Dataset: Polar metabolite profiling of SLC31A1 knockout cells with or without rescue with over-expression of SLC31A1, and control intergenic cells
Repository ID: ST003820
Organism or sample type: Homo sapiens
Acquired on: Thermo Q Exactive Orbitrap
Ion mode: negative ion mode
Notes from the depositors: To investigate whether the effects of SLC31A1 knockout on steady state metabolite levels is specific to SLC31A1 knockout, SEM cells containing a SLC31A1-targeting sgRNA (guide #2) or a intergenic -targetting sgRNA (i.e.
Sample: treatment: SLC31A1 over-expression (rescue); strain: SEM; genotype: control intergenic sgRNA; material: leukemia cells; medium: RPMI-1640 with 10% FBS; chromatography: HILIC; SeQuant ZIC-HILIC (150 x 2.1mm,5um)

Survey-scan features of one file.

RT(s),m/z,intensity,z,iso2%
112,212.002,3.2e6,-,-
112,244.008,3.0e6,-,-
112,199.170,2.7e6,-,-
112,216.124,2.4e6,-,-
112,422.958,1.9e6,-,-
112,410.978,1.9e6,-,-
112,382.998,1.4e6,-,-
112,352.981,1.3e6,-,-
112,122.991,1.2e6,-,-
112,421.038,1.0e6,-,-
112,318.998,1.0e6,-,-
112,313.148,9.9e5,-,-
112,373.992,9.8e5,-,-
112,585.361,9.2e5,-,-
112,673.482,8.7e5,-,-
112,241.217,8.2e5,-,-
112,151.981,8.1e5,-,-
112,267.106,8.0e5,-,-
112,422.764,7.2e5,-,-
112,257.176,7.0e5,-,-
112,168.989,6.8e5,-,-
112,395.165,6.8e5,-,-
112,277.144,6.1e5,-,-
112,774.545,5.9e5,-,-
112,310.112,5.8e5,-,-
112,225.010,5.7e5,-,-
112,645.451,4.6e5,-,-
112,423.224,4.1e5,-,-
112,646.986,3.7e5,-,-
112,236.105,3.3e5,-,-
113,409.985,9.2e5,-,-
113,223.028,8.0e5,-,-
113,309.171,2.5e6,1,-
113,205.160,1.5e6,-,-
113,354.102,1.1e6,-,-
113,277.181,9.4e5,-,-
113,844.571,9.3e5,-,-
113,716.524,8.0e5,-,-
113,227.997,7.9e5,-,-
113,768.554,7.0e5,-,-
113,842.556,7.0e5,-,-
113,393.770,5.1e5,-,-
113,409.236,5.0e5,-,-
113,482.255,4.6e5,-,-
113,386.074,4.1e5,-,-
113,399.254,3.9e5,-,-
113,437.268,3.6e5,-,-
115,682.012,3.3e6,1,11
115,848.602,3.2e6,-,-
115,456.975,3.0e6,1,46
115,350.985,2.3e6,-,-
115,349.977,2.1e6,-,-
115,185.155,2.0e6,-,-
115,584.358,1.7e6,-,-
115,251.483,1.0e6,-,-
115,269.139,9.6e5,-,-
115,486.941,7.6e5,-,-
115,834.530,7.0e5,-,-
115,583.931,5.9e5,-,-
115,236.484,5.6e5,-,-
115,353.985,4.9e5,-,-
115,244.017,4.7e5,-,-
115,583.345,3.6e5,-,-
115,378.023,3.4e5,-,-
115,277.991,3.4e5,-,-
115,422.014,3.1e5,-,-
115,241.054,3.0e5,-,-
115,316.949,2.6e5,-,-
116,551.956,2.3e6,1,-
116,556.326,9.4e5,-,-
116,640.903,6.1e5,-,-
116,277.029,3.5e5,-,-
116,356.118,2.6e5,-,-
117,210.041,3.3e6,-,-
117,240.034,2.3e6,-,-
117,503.974,2.0e6,1,36
117,515.992,8.5e5,1,-
117,332.975,8.2e5,-,-
117,499.102,7.7e5,-,-
117,480.310,7.4e5,-,-
117,579.936,6.4e5,-,-
117,790.542,6.1e5,-,-
117,219.175,6.0e5,-,-
117,229.986,4.4e5,-,-
117,261.059,4.2e5,-,-
117,775.548,4.1e5,-,-
117,869.575,3.9e5,-,-
117,585.928,3.3e5,-,-
117,482.756,3.2e5,-,-
117,376.252,2.9e5,-,-
117,514.966,2.7e5,-,-
117,251.165,2.6e5,-,-
118,498.290,2.6e6,-,-
118,253.145,5.4e5,-,-
118,478.294,2.8e5,-,-
118,483.170,2.7e5,-,-
118,107.036,3.3e6,-,-
118,639.900,2.2e6,-,-
118,575.995,1.7e6,-,-
118,121.052,1.3e6,-,-
118,131.036,1.2e6,-,-
118,376.973,9.4e5,-,-
118,272.039,8.0e5,-,-
118,751.549,7.0e5,1,-
118,577.991,6.1e5,-,-
118,582.342,6.0e5,-,-
118,282.208,5.7e5,-,-
118,240.007,5.0e5,-,-
118,120.057,4.9e5,-,-
118,776.559,4.7e5,-,-
118,894.585,4.2e5,-,-
118,507.254,4.2e5,-,-
118,485.085,2.7e5,-,-
120,757.096,1.5e6,-,-
120,166.040,1.3e6,-,-
120,149.010,1.0e6,-,-
120,332.984,9.1e5,-,-
120,149.097,8.9e5,-,-
120,305.147,5.1e5,-,-
120,199.134,5.0e5,-,-
120,155.108,4.6e5,-,-
120,301.011,4.2e5,-,-
120,749.533,4.1e5,-,-
120,112.999,4.0e5,-,-
120,872.600,3.6e5,-,-
120,593.940,2.9e5,-,-
121,499.294,7.3e5,-,-
121,592.947,5.4e5,-,-
121,359.169,2.2e6,1,-
121,249.046,1.2e6,-,-
121,109.041,9.4e5,-,-
121,262.064,9.1e5,-,-
121,115.051,7.6e5,-,-
121,463.228,6.9e5,1,-
121,201.113,6.8e5,-,-
121,258.985,6.8e5,-,-
121,417.075,6.8e5,-,-
121,227.038,6.5e5,-,-
121,83.025,6.2e5,-,-
121,346.050,5.6e5,-,-
121,242.052,5.5e5,-,-
121,667.192,5.5e5,1,-
121,194.082,5.3e5,-,-
121,475.228,5.2e5,-,-
121,302.061,5.1e5,-,-
121,443.202,5.0e5,-,-
121,117.035,4.9e5,-,-
121,765.569,3.8e5,-,-
121,316.029,3.4e5,-,-
121,850.608,3.3e5,-,-
121,272.136,3.3e5,-,-
121,81.046,3.1e5,-,-
121,270.208,3.1e5,-,-
121,169.098,3.1e5,-,-
121,247.055,3.1e5,-,-
121,861.549,3.0e5,-,-
121,167.108,3.0e5,-,-
121,300.001,2.9e5,-,-
121,421.943,2.8e5,-,-
121,255.208,2.8e5,-,-
121,791.542,2.7e5,-,-
123,354.962,1.9e6,1,31
123,355.074,7.8e5,-,-
123,255.114,7.2e5,-,-
123,303.948,4.2e5,-,-
123,635.211,2.7e5,-,-
123,591.944,1.9e6,-,-
123,747.039,1.6e6,-,-
123,229.959,1.2e6,-,-
123,214.009,1.2e6,-,-
123,232.044,8.7e5,-,-
123,391.195,8.6e5,-,-
123,575.949,8.3e5,1,-
123,202.145,8.1e5,-,-
123,389.179,7.9e5,-,-
123,657.134,7.6e5,-,-
123,297.055,6.6e5,-,-
123,283.191,6.2e5,-,-
123,177.092,5.6e5,-,-
123,240.161,5.5e5,-,-
123,318.968,5.2e5,-,-
123,74.007,4.8e5,-,-
123,153.992,4.1e5,-,-
123,288.045,4.0e5,-,-
123,316.040,3.8e5,-,-
123,272.050,3.5e5,-,-
123,333.071,3.3e5,-,-
123,379.195,2.7e5,-,-
124,471.070,5.5e5,-,-
124,427.171,2.8e5,-,-
125,344.027,2.3e6,1,-
125,185.969,2.2e6,-,-
125,226.181,1.4e6,-,-
125,141.092,7.5e5,-,-
125,278.006,7.4e5,-,-
125,163.113,5.7e5,-,-
125,232.013,5.4e5,-,-
125,191.104,5.0e5,-,-
125,187.134,4.5e5,-,-
125,647.077,4.3e5,-,-
